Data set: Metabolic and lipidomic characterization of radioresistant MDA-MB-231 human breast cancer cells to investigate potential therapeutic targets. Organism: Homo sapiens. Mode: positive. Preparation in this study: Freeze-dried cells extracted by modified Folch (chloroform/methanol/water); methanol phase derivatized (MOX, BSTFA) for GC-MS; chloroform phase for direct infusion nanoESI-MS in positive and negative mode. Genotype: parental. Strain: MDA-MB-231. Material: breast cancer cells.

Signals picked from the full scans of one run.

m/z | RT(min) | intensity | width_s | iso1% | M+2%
752.4 | 0.17 | 1.6e4 | 1 | - | -
663.3 | 0.17 | 1.5e4 | 3 | - | -
764.3 | 0.17 | 1.5e4 | 1 | - | -
593.7 | 0.17 | 2.1e4 | 4 | - | -
772.5 | 0.17 | 1.8e4 | 11 | - | -
612.5 | 0.17 | 1.8e4 | 2 | - | -
676.8 | 0.17 | 1.7e4 | 5 | - | -
828.4 | 0.17 | 1.7e4 | 8 | - | -
735.5 | 0.17 | 1.7e4 | 3 | - | -
638.9 | 0.17 | 1.7e4 | 4 | - | -
1169.3 | 0.17 | 1.6e4 | 7 | - | -
844.2 | 0.17 | 1.6e4 | 1 | - | -
773.1 | 0.17 | 1.5e4 | 3 | - | -
792.6 | 0.17 | 2.1e4 | 5 | - | -
1033.0 | 0.17 | 1.9e4 | 2 | - | -
1038.7 | 0.17 | 1.8e4 | 1 | - | -
814.0 | 0.17 | 1.8e4 | 4 | - | -
756.5 | 0.17 | 1.7e4 | 2 | - | -
1072.9 | 0.17 | 1.6e4 | 3 | - | -
825.9 | 0.17 | 1.6e4 | 3 | - | -
625.8 | 0.17 | 1.6e4 | 1 | - | -
1070.5 | 0.17 | 1.6e4 | 1 | 92 | -
822.3 | 0.18 | 2.2e4 | 5 | - | -
772.6 | 0.18 | 2.2e4 | 5 | - | -
580.2 | 0.18 | 1.9e4 | 4 | - | -
834.0 | 0.18 | 1.9e4 | 4 | - | -
1073.9 | 0.18 | 1.9e4 | 1 | - | -
622.6 | 0.18 | 1.8e4 | 0 | - | -
705.4 | 0.18 | 1.7e4 | 8 | - | -
598.9 | 0.18 | 1.6e4 | 3 | - | -
592.9 | 0.18 | 3.0e4 | 8 | - | -
1014.3 | 0.18 | 2.9e4 | 6 | - | -
564.2 | 0.18 | 2.2e4 | 9 | - | -
833.0 | 0.18 | 2.0e4 | 1 | - | -
791.3 | 0.18 | 2.0e4 | 5 | - | -
831.5 | 0.18 | 1.9e4 | 6 | - | -
596.2 | 0.18 | 1.9e4 | 4 | - | -
600.7 | 0.18 | 1.8e4 | 7 | - | -
630.6 | 0.18 | 1.8e4 | 4 | 64 | -
747.0 | 0.18 | 1.6e4 | 2 | - | -
827.2 | 0.18 | 1.6e4 | 3 | - | -
848.2 | 0.18 | 1.6e4 | 3 | - | -
718.4 | 0.18 | 2.3e4 | 6 | - | -
595.9 | 0.18 | 2.0e4 | 3 | - | -
797.5 | 0.18 | 1.8e4 | 4 | - | -
607.1 | 0.18 | 1.7e4 | 8 | - | -
795.5 | 0.18 | 1.6e4 | 7 | - | -
807.5 | 0.18 | 1.6e4 | 1 | - | -
809.2 | 0.18 | 1.6e4 | 1 | - | -
586.2 | 0.18 | 1.5e4 | 4 | - | -
823.8 | 0.18 | 1.9e4 | 5 | - | -
531.7 | 0.18 | 1.5e4 | 1 | - | -
1085.2 | 0.18 | 1.5e4 | 2 | - | -
1041.3 | 0.18 | 1.8e4 | 9 | - | -
701.5 | 0.18 | 1.7e4 | 1 | - | -
797.1 | 0.18 | 1.5e4 | 1 | - | -
1086.5 | 0.18 | 1.5e4 | 1 | - | -
579.4 | 0.19 | 2.4e4 | 3 | - | -
814.6 | 0.19 | 2.1e4 | 6 | - | -
809.5 | 0.19 | 2.1e4 | 5 | - | -
847.5 | 0.19 | 1.9e4 | 2 | - | -
792.8 | 0.19 | 1.9e4 | 2 | - | -
597.3 | 0.19 | 1.8e4 | 2 | - | -
1033.2 | 0.19 | 1.7e4 | 11 | - | -
1086.9 | 0.19 | 1.7e4 | 3 | - | -
768.9 | 0.19 | 1.7e4 | 2 | - | -
1053.8 | 0.19 | 1.5e4 | 1 | - | -
895.8 | 0.19 | 2.5e4 | 5 | - | -
616.8 | 0.19 | 2.4e4 | 5 | - | -
686.1 | 0.19 | 2.0e4 | 3 | - | -
754.5 | 0.19 | 1.9e4 | 4 | - | -
719.5 | 0.19 | 1.8e4 | 4 | - | -
774.3 | 0.19 | 3.1e4 | 5 | - | -
1036.3 | 0.19 | 3.0e4 | 1 | - | -
584.9 | 0.19 | 2.7e4 | 5 | - | -
578.2 | 0.19 | 2.5e4 | 7 | - | -
774.8 | 0.19 | 2.4e4 | 9 | - | -
821.2 | 0.19 | 2.2e4 | 1 | - | -
806.1 | 0.19 | 2.1e4 | 12 | - | -
1056.6 | 0.19 | 2.1e4 | 3 | - | -
585.4 | 0.19 | 1.8e4 | 4 | - | -
1015.3 | 0.19 | 1.8e4 | 6 | 86 | -
812.5 | 0.19 | 1.7e4 | 7 | - | -
824.5 | 0.19 | 2.2e4 | 4 | - | -
1071.9 | 0.19 | 1.9e4 | 2 | - | -
615.2 | 0.19 | 1.8e4 | 3 | - | -
690.4 | 0.19 | 1.8e4 | 2 | - | -
745.5 | 0.19 | 1.7e4 | 1 | - | -
598.5 | 0.19 | 1.7e4 | 9 | - | -
523.0 | 0.19 | 1.6e4 | 2 | - | -
1129.0 | 0.19 | 1.6e4 | 3 | 86 | -
804.8 | 0.19 | 2.9e4 | 2 | - | -
1036.6 | 0.19 | 2.3e4 | 3 | - | -
748.5 | 0.19 | 2.2e4 | 7 | - | -
1033.3 | 0.19 | 2.1e4 | 8 | - | -
1145.8 | 0.19 | 1.7e4 | 1 | - | -
1055.3 | 0.19 | 1.6e4 | 1 | - | -
622.4 | 0.19 | 1.5e4 | 3 | - | -
815.0 | 0.20 | 2.7e4 | 6 | - | -
522.7 | 0.20 | 2.1e4 | 8 | - | -
1044.0 | 0.20 | 1.8e4 | 2 | - | -
1053.9 | 0.20 | 1.6e4 | 2 | - | -
782.5 | 0.20 | 3.1e4 | 2 | - | -
625.3 | 0.20 | 2.3e4 | 3 | - | -
639.1 | 0.20 | 1.6e4 | 3 | - | -
719.5 | 0.20 | 2.1e4 | 2 | - | -
833.5 | 0.20 | 1.9e4 | 3 | - | -
577.4 | 0.20 | 1.8e4 | 1 | - | -
836.4 | 0.20 | 1.8e4 | 10 | - | -
842.6 | 0.20 | 1.7e4 | 2 | - | -
1069.6 | 0.20 | 1.7e4 | 3 | - | -
811.7 | 0.20 | 1.6e4 | 2 | - | -
807.2 | 0.20 | 1.6e4 | 4 | - | -
685.0 | 0.20 | 1.6e4 | 4 | - | -
782.7 | 0.20 | 2.7e4 | 2 | - | -
579.3 | 0.20 | 2.1e4 | 2 | - | -
811.5 | 0.20 | 1.9e4 | 5 | - | -
894.8 | 0.20 | 1.8e4 | 2 | - | -
687.2 | 0.20 | 1.7e4 | 6 | - | -
1167.9 | 0.20 | 1.6e4 | 1 | - | -
730.5 | 0.20 | 1.6e4 | 6 | - | -
814.3 | 0.20 | 1.5e4 | 1 | - | -
823.2 | 0.20 | 1.9e4 | 2 | - | -
1040.5 | 0.20 | 1.8e4 | 9 | - | -
844.6 | 0.20 | 1.6e4 | 2 | - | -
843.0 | 0.20 | 1.6e4 | 7 | 72 | -
508.6 | 0.21 | 3.0e4 | 6 | - | -
608.6 | 0.21 | 2.9e4 | 4 | - | -
815.0 | 0.21 | 2.4e4 | 11 | - | -
896.0 | 0.21 | 2.4e4 | 2 | - | -
1015.4 | 0.21 | 1.9e4 | 4 | - | -
612.7 | 0.21 | 1.7e4 | 6 | - | -
623.0 | 0.21 | 1.6e4 | 9 | - | -
1062.8 | 0.21 | 1.6e4 | 2 | - | -
1033.6 | 0.21 | 1.9e4 | 5 | - | -
812.2 | 0.21 | 1.8e4 | 6 | - | -
577.0 | 0.21 | 1.8e4 | 1 | - | -
1038.2 | 0.21 | 1.7e4 | 5 | - | -
601.3 | 0.21 | 1.7e4 | 2 | - | -
628.5 | 0.21 | 1.5e4 | 1 | - | -
1014.9 | 0.21 | 2.3e4 | 1 | 42 | -
985.3 | 0.21 | 2.1e4 | 7 | - | -
1112.5 | 0.21 | 1.8e4 | 2 | - | -
808.6 | 0.21 | 2.9e4 | 10 | - | -
775.1 | 0.21 | 2.5e4 | 5 | - | -
704.5 | 0.21 | 2.1e4 | 8 | - | -
984.6 | 0.21 | 1.7e4 | 4 | - | -
461.9 | 0.21 | 1.5e4 | 3 | - | -
733.2 | 0.21 | 2.4e4 | 1 | - | -
985.3 | 0.21 | 2.4e4 | 6 | - | -
721.2 | 0.21 | 2.2e4 | 4 | - | -
814.3 | 0.21 | 1.9e4 | 2 | - | -
1058.7 | 0.21 | 1.7e4 | 3 | - | -
943.9 | 0.21 | 1.6e4 | 4 | - | -
735.5 | 0.21 | 1.5e4 | 2 | - | -
816.4 | 0.22 | 3.0e4 | 7 | - | -
627.0 | 0.22 | 2.8e4 | 4 | 46 | -
794.5 | 0.22 | 1.9e4 | 8 | - | -
837.2 | 0.22 | 1.8e4 | 5 | - | -
1039.5 | 0.22 | 1.6e4 | 2 | - | -
959.5 | 0.22 | 1.5e4 | 2 | - | -
1086.0 | 0.22 | 1.5e4 | 2 | - | -
852.1 | 0.22 | 1.5e4 | 1 | - | -
746.7 | 0.22 | 2.6e4 | 1 | - | -
783.6 | 0.22 | 2.3e4 | 4 | - | -
577.6 | 0.22 | 2.2e4 | 3 | - | -
731.9 | 0.22 | 2.1e4 | 1 | - | -
823.8 | 0.22 | 1.9e4 | 2 | - | -
576.7 | 0.22 | 1.9e4 | 6 | - | -
1068.2 | 0.22 | 1.9e4 | 1 | - | -
684.2 | 0.22 | 1.8e4 | 5 | - | -
824.0 | 0.22 | 1.7e4 | 3 | - | -
1088.3 | 0.22 | 1.5e4 | 4 | - | -
1044.6 | 0.22 | 1.5e4 | 5 | - | -
844.1 | 0.22 | 1.5e4 | 1 | 74 | -
825.0 | 0.22 | 2.3e4 | 12 | - | -
1168.3 | 0.22 | 2.1e4 | 6 | - | -
537.0 | 0.22 | 1.6e4 | 4 | - | -
1032.5 | 0.22 | 1.5e4 | 3 | - | -
627.6 | 0.22 | 1.5e4 | 2 | - | -
828.1 | 0.22 | 2.1e4 | 2 | - | -
1129.0 | 0.22 | 1.6e4 | 1 | - | -
735.5 | 0.22 | 1.6e4 | 3 | - | -
1072.5 | 0.22 | 1.6e4 | 3 | - | -
576.9 | 0.22 | 2.3e4 | 6 | - | -
969.2 | 0.22 | 1.7e4 | 1 | - | -
579.7 | 0.22 | 1.7e4 | 2 | - | -
843.3 | 0.22 | 1.6e4 | 13 | - | -
1007.9 | 0.22 | 1.6e4 | 2 | - | -
838.1 | 0.22 | 1.5e4 | 1 | - | -
1040.7 | 0.22 | 1.5e4 | 3 | - | -
794.5 | 0.23 | 1.9e4 | 8 | - | -
1045.5 | 0.23 | 1.5e4 | 2 | - | -
734.6 | 0.23 | 2.8e4 | 2 | - | -
896.0 | 0.23 | 2.1e4 | 1 | - | -
684.0 | 0.23 | 1.9e4 | 1 | - | -
986.1 | 0.23 | 1.8e4 | 6 | - | -
777.0 | 0.23 | 1.7e4 | 7 | - | -
1170.4 | 0.23 | 1.5e4 | 1 | - | -
780.6 | 0.23 | 2.7e4 | 2 | - | -
